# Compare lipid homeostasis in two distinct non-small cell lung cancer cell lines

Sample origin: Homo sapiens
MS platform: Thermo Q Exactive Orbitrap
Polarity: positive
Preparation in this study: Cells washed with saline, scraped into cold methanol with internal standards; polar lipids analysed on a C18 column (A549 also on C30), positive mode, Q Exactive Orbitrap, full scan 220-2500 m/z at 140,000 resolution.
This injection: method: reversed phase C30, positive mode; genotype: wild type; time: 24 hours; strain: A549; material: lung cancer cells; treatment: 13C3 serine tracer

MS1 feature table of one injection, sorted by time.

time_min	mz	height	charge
31.08	876.683	9.2e5	-
31.08	981.858	7.0e5	-
31.08	880.657	6.5e5	-
31.08	700.671	6.4e5	-
31.08	680.640	6.4e5	-
31.08	1056.965	5.7e5	1
31.08	800.724	4.7e5	-
31.08	811.703	4.6e5	-
31.08	797.688	4.5e5	-
31.08	402.337	4.1e5	-
31.08	781.693	3.7e5	-
31.08	777.720	3.6e5	-
31.08	646.633	3.5e5	-
31.08	859.685	3.4e5	-
31.08	905.698	3.3e5	-
31.08	1000.874	3.2e5	-
31.08	773.731	3.1e5	-
31.08	356.228	3.1e5	-
31.08	776.685	3.1e5	-
31.08	401.324	3.1e5	-
31.08	773.691	3.1e5	-
31.08	696.647	3.0e5	-
31.08	651.641	3.0e5	-
31.08	786.744	2.9e5	-
31.08	831.774	2.8e5	-
31.08	952.888	2.8e5	-
31.08	709.613	2.7e5	-
31.08	715.634	2.6e5	-
31.08	710.516	2.5e5	-
31.08	440.358	2.5e5	-
31.08	606.970	2.4e5	-
31.08	442.301	2.3e5	-
31.08	751.633	2.3e5	-
31.08	772.693	2.3e5	-
31.08	851.622	2.2e5	-
31.08	613.567	2.1e5	-
31.08	539.313	2.1e5	-
31.08	615.487	1.9e5	-
31.08	735.671	1.8e5	-
31.08	430.389	1.8e5	-
